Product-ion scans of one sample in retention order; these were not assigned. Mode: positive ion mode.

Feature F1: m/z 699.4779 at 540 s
99.080, 2 / 115.073, 1 / 117.092, 4 / 157.121, 1 / 175.133, 3 / 186.123, 2 / 233.176, 1 / 311.292, 1 / 313.196, 1 / 331.210, 1
337.106, 2 / 389.249, 3 / 447.298, 2 / 505.336, 2 / 563.376, 2 / 621.406, 2 / 679.460, 2 / 699.480, 100

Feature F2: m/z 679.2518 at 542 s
337.105, 48 / 338.109, 9 / 365.136, 100 / 366.139, 25

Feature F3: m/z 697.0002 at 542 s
115.078, 27 / 117.091, 100 / 157.105, 43 / 157.121, 36 / 175.132, 69 / 186.124, 60 / 233.174, 69 / 337.106, 53 / 371.238, 29 / 389.253, 76
447.292, 87 / 505.337, 73 / 563.374, 69 / 564.379, 26 / 621.416, 47 / 679.467, 48 / 693.448, 35 / 694.482, 28

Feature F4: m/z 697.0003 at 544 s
99.081, 23 / 115.076, 30 / 117.091, 100 / 157.105, 38 / 157.121, 24 / 175.132, 48 / 186.124, 35 / 331.211, 28 / 337.104, 32 / 371.241, 22
389.251, 54 / 447.292, 56 / 448.295, 26 / 505.336, 57 / 561.355, 19 / 563.369, 30 / 621.422, 29 / 679.462, 20

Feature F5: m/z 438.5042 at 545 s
438.503, 100

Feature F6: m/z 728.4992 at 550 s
99.081, 3 / 175.132, 4 / 184.074, 6 / 261.112, 3 / 337.107, 5 / 389.249, 6 / 390.259, 3 / 447.294, 4 / 505.335, 3 / 563.386, 4
724.974, 5 / 725.495, 46 / 725.831, 43 / 726.170, 33 / 726.439, 2 / 726.505, 16 / 726.838, 6 / 728.499, 100

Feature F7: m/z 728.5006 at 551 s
81.034, 2 / 117.091, 4 / 157.103, 2 / 175.133, 3 / 186.124, 3 / 337.103, 5 / 389.248, 3 / 447.295, 2 / 563.381, 2 / 621.422, 4
724.977, 3 / 725.500, 26 / 725.832, 28 / 725.972, 2 / 726.168, 24 / 726.504, 12 / 726.831, 5 / 728.498, 100

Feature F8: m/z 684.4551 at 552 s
87.045, 3 / 115.073, 2 / 223.020, 2 / 337.103, 12 / 338.108, 5 / 339.112, 5 / 365.134, 8 / 366.140, 9 / 367.143, 7 / 447.296, 2
475.304, 3 / 661.456, 4 / 661.961, 4 / 662.452, 2 / 680.935, 3 / 681.436, 2 / 682.462, 2 / 684.454, 100

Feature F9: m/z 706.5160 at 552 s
87.046, 10 / 99.082, 5 / 108.087, 16 / 115.076, 12 / 117.091, 26 / 118.097, 4 / 137.106, 9 / 157.123, 7 / 175.133, 19 / 233.175, 7
337.105, 12 / 365.136, 100 / 366.142, 22 / 367.267, 4 / 702.951, 6 / 703.460, 5

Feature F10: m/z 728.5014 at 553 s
117.091, 3 / 175.133, 2 / 186.124, 2 / 215.146, 2 / 233.174, 2 / 337.107, 3 / 389.254, 3 / 447.291, 3 / 505.339, 2 / 563.378, 3
621.414, 1 / 679.457, 2 / 725.502, 14 / 725.834, 16 / 726.169, 10 / 726.501, 6 / 726.830, 3 / 728.500, 100

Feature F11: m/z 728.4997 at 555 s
117.091, 4 / 157.103, 2 / 175.132, 3 / 186.125, 2 / 313.200, 2 / 337.104, 2 / 389.251, 3 / 447.291, 3 / 505.338, 2 / 563.376, 3
621.419, 2 / 679.461, 2 / 725.500, 11 / 725.833, 14 / 726.170, 11 / 726.502, 5 / 726.843, 2 / 728.500, 100

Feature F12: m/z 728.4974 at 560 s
115.075, 10 / 117.091, 4 / 175.133, 4 / 337.102, 6 / 389.256, 5 / 447.294, 4 / 725.501, 82 / 725.834, 76 / 726.169, 59 / 726.501, 30
726.842, 16 / 728.499, 100

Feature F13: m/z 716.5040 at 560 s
115.076, 44 / 117.091, 21 / 175.131, 16 / 313.196, 13 / 337.103, 13 / 380.247, 14 / 387.234, 13 / 389.250, 19 / 409.268, 15 / 447.289, 24
467.311, 13 / 505.333, 14 / 621.417, 19 / 679.466, 15 / 713.477, 100 / 713.978, 92 / 714.480, 57 / 714.976, 14

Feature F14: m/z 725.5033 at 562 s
117.091, 9 / 233.172, 5 / 313.202, 5 / 337.106, 12 / 371.236, 6 / 380.257, 5 / 389.249, 8 / 438.291, 8 / 447.291, 7 / 467.311, 8
467.810, 5 / 496.334, 8 / 505.331, 6 / 525.352, 5 / 563.375, 6 / 679.462, 5 / 723.397, 9 / 725.499, 100

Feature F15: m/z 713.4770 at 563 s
87.045, 6 / 99.081, 7 / 108.086, 9 / 115.075, 9 / 117.092, 13 / 157.121, 7 / 166.128, 5 / 175.132, 13 / 233.175, 5 / 337.104, 9
389.249, 6 / 429.278, 5 / 447.293, 9 / 505.336, 5 / 563.377, 5 / 621.419, 6 / 679.459, 6 / 713.475, 100

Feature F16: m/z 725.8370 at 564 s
117.089, 4 / 157.125, 4 / 175.134, 6 / 186.123, 3 / 337.103, 9 / 351.225, 4 / 389.254, 4 / 409.267, 3 / 438.281, 4 / 447.297, 7
467.309, 7 / 496.332, 5 / 505.334, 5 / 525.354, 7 / 621.419, 3 / 679.460, 6 / 723.393, 11 / 725.834, 100

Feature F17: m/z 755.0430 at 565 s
115.077, 31 / 117.092, 92 / 157.103, 56 / 175.133, 79 / 184.074, 53 / 186.122, 44 / 233.175, 42 / 291.214, 27 / 313.198, 29 / 331.207, 38
389.251, 100 / 447.294, 73 / 505.338, 71 / 563.376, 64 / 621.414, 65 / 622.434, 29 / 679.461, 59 / 737.506, 59

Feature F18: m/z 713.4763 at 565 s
87.045, 14 / 108.087, 18 / 115.077, 11 / 117.091, 16 / 137.107, 10 / 157.119, 7 / 166.128, 6 / 175.134, 11 / 233.175, 12 / 337.106, 12
389.249, 8 / 447.295, 13 / 496.334, 6 / 505.331, 9 / 563.378, 10 / 621.420, 9 / 679.459, 15 / 713.476, 100

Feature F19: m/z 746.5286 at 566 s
99.082, 29 / 115.075, 33 / 117.091, 86 / 157.105, 24 / 157.120, 26 / 175.132, 100 / 186.124, 28 / 233.175, 46 / 313.196, 21 / 331.207, 24
389.251, 58 / 447.295, 61 / 505.335, 66 / 563.378, 69 / 564.383, 22 / 621.420, 44 / 679.463, 41 / 737.495, 42

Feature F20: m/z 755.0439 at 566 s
115.077, 40 / 117.092, 100 / 157.104, 59 / 157.121, 39 / 175.133, 78 / 186.123, 39 / 233.174, 42 / 313.193, 24 / 331.209, 24 / 337.107, 27
389.252, 48 / 447.294, 71 / 505.336, 68 / 563.376, 58 / 621.415, 50 / 679.466, 30 / 680.473, 24 / 737.501, 38

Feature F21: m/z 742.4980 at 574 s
87.046, 4 / 88.046, 2 / 115.073, 3 / 117.092, 4 / 157.123, 3 / 175.135, 2 / 203.128, 2 / 337.108, 6 / 389.246, 3 / 417.248, 3
603.523, 2 / 621.416, 2 / 679.461, 3 / 680.470, 2 / 719.505, 3 / 719.991, 4 / 737.506, 2 / 742.496, 100

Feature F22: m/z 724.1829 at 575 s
87.046, 38 / 115.076, 44 / 117.090, 40 / 175.134, 57 / 233.174, 40 / 337.106, 54 / 389.249, 39 / 409.266, 40 / 429.288, 37 / 438.288, 43
438.790, 45 / 447.287, 54 / 467.311, 100 / 467.812, 36 / 496.324, 53 / 505.339, 37 / 563.374, 49 / 679.454, 40

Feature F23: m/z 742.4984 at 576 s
87.045, 6 / 115.074, 4 / 157.119, 2 / 337.106, 6 / 359.199, 2 / 365.140, 4 / 389.246, 2 / 417.241, 2 / 448.300, 3 / 505.337, 4
603.536, 2 / 621.421, 4 / 679.460, 2 / 719.495, 4 / 720.001, 2 / 737.505, 2 / 742.498, 100

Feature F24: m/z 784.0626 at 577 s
99.081, 23 / 117.091, 100 / 157.105, 35 / 175.133, 64 / 184.073, 46 / 186.125, 46 / 233.176, 50 / 331.208, 25 / 337.107, 27 / 389.250, 46
447.293, 78 / 448.293, 25 / 505.333, 50 / 563.371, 38 / 621.421, 47 / 679.468, 30 / 725.500, 21 / 737.502, 36

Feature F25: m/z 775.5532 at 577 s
99.081, 28 / 115.076, 41 / 117.092, 100 / 157.104, 30 / 157.122, 24 / 175.133, 66 / 186.124, 39 / 233.174, 43 / 313.200, 24 / 389.252, 54
447.292, 80 / 505.334, 74 / 563.373, 59 / 564.377, 23 / 621.421, 44 / 679.459, 43 / 737.498, 33 / 738.512, 21

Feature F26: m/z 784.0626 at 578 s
115.076, 33 / 117.091, 72 / 157.104, 40 / 157.121, 34 / 175.133, 87 / 184.072, 47 / 186.124, 47 / 215.146, 28 / 233.174, 44 / 331.209, 26
337.103, 28 / 389.252, 50 / 447.295, 100 / 505.334, 74 / 563.379, 43 / 621.419, 63 / 679.460, 36 / 737.499, 32

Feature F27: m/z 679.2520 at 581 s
337.105, 54 / 338.105, 8 / 365.135, 100 / 366.138, 24

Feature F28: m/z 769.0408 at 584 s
87.043, 50 / 115.077, 69 / 117.091, 54 / 157.122, 70 / 184.073, 35 / 200.120, 43 / 203.126, 40 / 233.179, 45 / 261.174, 46 / 337.107, 100
417.247, 48 / 475.293, 31 / 621.411, 35 / 679.457, 30 / 680.468, 39 / 737.505, 35 / 749.014, 41 / 765.512, 32

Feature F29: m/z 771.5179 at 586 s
87.043, 4 / 115.075, 3 / 157.123, 4 / 184.072, 2 / 233.173, 2 / 337.104, 3 / 417.246, 3 / 475.283, 2 / 621.405, 2 / 679.459, 2
737.500, 3 / 748.522, 2 / 771.518, 100

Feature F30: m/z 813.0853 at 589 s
117.091, 66 / 157.106, 35 / 157.122, 40 / 175.134, 56 / 186.123, 61 / 233.175, 41 / 313.198, 24 / 337.103, 59 / 389.254, 36 / 447.293, 83
505.336, 100 / 506.340, 32 / 563.374, 49 / 621.416, 47 / 679.459, 49 / 680.466, 31 / 737.502, 52 / 795.541, 37

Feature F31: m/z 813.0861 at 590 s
99.082, 38 / 115.076, 39 / 117.091, 94 / 157.104, 43 / 157.121, 50 / 175.133, 100 / 186.125, 49 / 233.175, 56 / 313.197, 35 / 331.211, 54
389.250, 78 / 447.291, 90 / 505.336, 98 / 563.378, 96 / 621.415, 80 / 622.422, 45 / 679.462, 70 / 737.501, 67

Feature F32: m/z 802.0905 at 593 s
99.081, 20 / 115.076, 46 / 117.091, 77 / 157.103, 32 / 157.123, 40 / 175.132, 58 / 186.123, 24 / 233.173, 25 / 387.237, 23 / 389.253, 35
447.291, 48 / 505.331, 44 / 563.377, 44 / 621.422, 42 / 679.456, 44 / 737.499, 40 / 795.550, 28 / 800.540, 100

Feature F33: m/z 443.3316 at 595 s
115.966, 7 / 179.072, 8 / 259.033, 6 / 315.100, 7 / 333.112, 5 / 389.169, 11 / 441.322, 9 / 443.333, 100

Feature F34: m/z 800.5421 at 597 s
87.043, 6 / 99.081, 5 / 115.077, 7 / 117.090, 6 / 175.135, 10 / 233.172, 5 / 337.103, 10 / 417.246, 8 / 505.332, 5 / 563.381, 8
621.419, 6 / 679.464, 5 / 737.510, 8 / 744.844, 9 / 745.178, 10 / 745.518, 6 / 745.848, 5 / 800.541, 100

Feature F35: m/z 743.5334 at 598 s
175.134, 51 / 177.121, 46 / 337.107, 81 / 380.250, 62 / 389.250, 53 / 409.267, 66 / 438.293, 100 / 447.294, 44 / 467.311, 74 / 467.808, 60
496.328, 82 / 505.334, 61 / 525.358, 50 / 554.367, 45 / 621.421, 54 / 679.458, 55 / 737.507, 65 / 738.504, 44

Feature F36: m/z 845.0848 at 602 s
99.079, 3 / 117.090, 5 / 157.123, 3 / 175.132, 4 / 186.124, 4 / 215.145, 2 / 233.175, 2 / 337.105, 3 / 389.254, 4 / 447.293, 8
505.338, 5 / 563.378, 5 / 621.419, 5 / 679.457, 4 / 737.517, 3 / 795.539, 2 / 843.578, 14 / 845.086, 100

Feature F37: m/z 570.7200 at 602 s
155.079, 5 / 174.069, 9 / 203.092, 5 / 204.085, 6 / 209.035, 10 / 232.119, 6 / 249.063, 10 / 261.132, 8 / 337.104, 12 / 365.134, 5
389.248, 5 / 423.186, 5 / 447.294, 7 / 467.810, 5 / 481.227, 6 / 568.564, 8 / 570.721, 100

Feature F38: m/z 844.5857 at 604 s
99.082, 2 / 117.090, 3 / 157.105, 4 / 157.121, 4 / 175.132, 4 / 186.124, 3 / 215.146, 3 / 337.101, 3 / 389.255, 4 / 447.294, 6
505.335, 6 / 563.374, 5 / 621.414, 4 / 679.454, 5 / 737.499, 4 / 738.505, 2 / 795.536, 2 / 844.583, 100

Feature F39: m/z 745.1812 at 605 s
117.092, 5 / 157.124, 4 / 186.126, 4 / 337.105, 6 / 380.249, 5 / 409.267, 9 / 438.288, 8 / 447.294, 7 / 467.311, 8 / 496.332, 7
505.337, 5 / 525.354, 4 / 525.856, 4 / 554.368, 5 / 621.416, 4 / 679.464, 7 / 737.494, 6 / 745.181, 100

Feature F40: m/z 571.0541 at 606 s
174.074, 4 / 233.076, 4 / 249.051, 5 / 305.093, 4 / 337.106, 12 / 365.151, 4 / 389.251, 6 / 447.285, 5 / 561.359, 4 / 563.371, 7
571.055, 100

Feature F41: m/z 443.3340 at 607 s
179.066, 6 / 259.032, 7 / 315.109, 6 / 389.172, 8 / 441.320, 6 / 443.335, 100

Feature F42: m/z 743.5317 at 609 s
99.082, 52 / 117.091, 100 / 175.134, 82 / 380.249, 57 / 389.255, 69 / 409.268, 85 / 438.292, 71 / 438.790, 57 / 447.294, 76 / 467.311, 58
467.810, 63 / 496.331, 71 / 505.329, 62 / 525.350, 57 / 554.378, 63 / 563.373, 55 / 621.416, 65 / 737.504, 80

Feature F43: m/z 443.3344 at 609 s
179.068, 7 / 259.041, 6 / 315.092, 9 / 389.169, 10 / 443.336, 100

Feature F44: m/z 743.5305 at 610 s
99.079, 56 / 117.091, 85 / 157.122, 55 / 175.133, 64 / 389.248, 61 / 409.267, 80 / 438.287, 100 / 438.786, 78 / 447.292, 94 / 467.308, 59
467.812, 55 / 496.325, 58 / 505.334, 76 / 525.348, 69 / 525.864, 52 / 621.414, 64 / 679.463, 88 / 737.498, 82

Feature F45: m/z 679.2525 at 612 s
337.104, 55 / 338.107, 10 / 365.136, 100 / 366.140, 20

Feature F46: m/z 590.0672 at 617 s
174.073, 3 / 175.131, 2 / 203.090, 2 / 232.115, 4 / 233.112, 2 / 247.047, 2 / 249.064, 2 / 261.135, 3 / 365.145, 2 / 371.236, 2
389.248, 4 / 438.282, 2 / 447.296, 3 / 481.231, 2 / 505.334, 3 / 539.272, 2 / 563.374, 5 / 590.068, 100

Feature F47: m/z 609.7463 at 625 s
117.092, 3 / 174.072, 4 / 175.131, 5 / 232.114, 3 / 249.065, 4 / 261.131, 3 / 351.225, 3 / 365.143, 2 / 380.244, 2 / 389.250, 6
438.287, 3 / 438.796, 4 / 447.293, 6 / 496.336, 3 / 505.333, 4 / 563.376, 5 / 564.388, 3 / 609.749, 100

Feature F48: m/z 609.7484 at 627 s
117.090, 3 / 155.081, 2 / 174.073, 3 / 175.132, 2 / 203.092, 2 / 249.064, 4 / 351.223, 3 / 371.237, 3 / 387.237, 2 / 389.248, 3
409.266, 3 / 439.297, 2 / 447.287, 5 / 467.311, 2 / 496.334, 4 / 505.335, 8 / 563.376, 6 / 609.747, 100

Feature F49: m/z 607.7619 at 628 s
117.091, 62 / 155.079, 66 / 174.072, 68 / 175.133, 52 / 203.093, 65 / 261.138, 53 / 313.200, 53 / 331.214, 47 / 342.221, 52 / 371.235, 56
380.249, 67 / 389.250, 74 / 409.267, 83 / 438.288, 48 / 447.295, 96 / 467.310, 41 / 505.335, 100 / 563.375, 98

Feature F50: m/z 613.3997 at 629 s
174.072, 11 / 209.030, 5 / 232.114, 6 / 247.044, 5 / 249.061, 6 / 307.105, 4 / 365.144, 6 / 447.294, 4 / 481.236, 7 / 563.374, 7
597.313, 5 / 609.410, 6 / 609.748, 47 / 610.083, 100 / 610.358, 5 / 610.418, 51 / 610.756, 13 / 611.094, 7

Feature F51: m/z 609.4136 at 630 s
117.091, 3 / 157.105, 2 / 174.072, 2 / 203.094, 3 / 232.111, 2 / 249.062, 3 / 261.139, 3 / 313.199, 2 / 365.137, 2 / 380.247, 3
389.249, 4 / 409.266, 3 / 438.289, 4 / 447.293, 6 / 467.307, 3 / 505.333, 3 / 563.376, 6 / 609.414, 100

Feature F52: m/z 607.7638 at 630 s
117.091, 58 / 174.073, 52 / 175.134, 53 / 203.094, 52 / 232.114, 48 / 313.199, 43 / 371.241, 41 / 380.250, 49 / 389.249, 88 / 409.268, 57
438.285, 67 / 438.788, 39 / 447.293, 100 / 448.298, 40 / 467.305, 63 / 505.336, 73 / 525.349, 36 / 563.375, 85

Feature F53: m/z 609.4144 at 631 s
115.075, 2 / 117.092, 2 / 174.071, 2 / 175.132, 2 / 203.092, 4 / 232.113, 3 / 261.135, 3 / 313.200, 2 / 331.208, 3 / 365.143, 3
389.252, 6 / 409.264, 2 / 438.293, 3 / 447.293, 7 / 467.818, 2 / 505.338, 5 / 563.377, 4 / 609.414, 100

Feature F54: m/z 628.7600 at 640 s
117.091, 6 / 174.072, 3 / 203.091, 4 / 232.112, 4 / 351.226, 3 / 380.245, 4 / 380.743, 4 / 389.250, 8 / 409.264, 6 / 438.286, 4
438.793, 3 / 447.295, 8 / 448.297, 4 / 467.311, 6 / 505.336, 7 / 563.371, 7 / 621.421, 5 / 628.762, 100

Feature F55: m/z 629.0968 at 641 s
117.091, 3 / 232.113, 3 / 331.209, 4 / 371.243, 2 / 380.249, 2 / 389.250, 7 / 409.266, 3 / 438.294, 4 / 447.293, 9 / 467.312, 4
496.332, 5 / 496.834, 2 / 505.334, 8 / 525.862, 3 / 563.373, 6 / 564.381, 2 / 621.415, 4 / 629.097, 100

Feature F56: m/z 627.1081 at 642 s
117.092, 48 / 174.073, 24 / 175.133, 34 / 203.093, 36 / 331.209, 34 / 389.251, 59 / 409.263, 31 / 438.283, 50 / 438.796, 28 / 447.291, 78
467.309, 37 / 467.810, 28 / 496.328, 29 / 505.334, 64 / 525.349, 26 / 563.376, 34 / 621.414, 55 / 624.034, 100

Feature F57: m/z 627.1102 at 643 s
117.090, 48 / 175.132, 28 / 186.123, 24 / 203.093, 26 / 233.176, 32 / 313.199, 25 / 371.244, 28 / 380.243, 42 / 389.251, 59 / 409.264, 45
438.287, 56 / 447.293, 73 / 467.310, 44 / 496.331, 30 / 505.334, 54 / 563.375, 52 / 621.421, 58 / 624.033, 100

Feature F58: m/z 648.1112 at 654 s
115.075, 5 / 117.091, 7 / 186.123, 5 / 233.173, 6 / 337.103, 44 / 338.108, 5 / 380.243, 7 / 389.251, 7 / 409.268, 6 / 438.290, 7
447.294, 8 / 467.313, 6 / 496.331, 6 / 505.333, 8 / 525.357, 5 / 563.379, 5 / 621.415, 9 / 648.110, 100

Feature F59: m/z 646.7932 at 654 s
117.090, 23 / 175.133, 21 / 232.114, 17 / 233.174, 16 / 337.104, 100 / 380.246, 20 / 389.254, 39 / 409.268, 28 / 409.768, 15 / 438.295, 25
447.291, 42 / 467.307, 23 / 505.334, 50 / 525.349, 15 / 554.379, 17 / 563.376, 36 / 621.419, 37 / 622.425, 20

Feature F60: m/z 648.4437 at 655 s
117.091, 6 / 175.132, 4 / 186.124, 3 / 313.199, 4 / 337.104, 35 / 338.109, 5 / 380.247, 5 / 389.253, 6 / 409.267, 4 / 438.288, 4
447.293, 10 / 467.311, 7 / 496.332, 5 / 505.333, 9 / 506.336, 4 / 563.379, 7 / 621.422, 8 / 648.444, 100

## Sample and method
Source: Homo sapiens
Acquired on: maXis
Preparation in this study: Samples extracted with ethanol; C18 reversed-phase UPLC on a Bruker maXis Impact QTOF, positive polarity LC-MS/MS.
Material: oral cavity swab
Clinical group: healthy late preterm infant
Method: C18 RP-UPLC maXis Impact positive mode
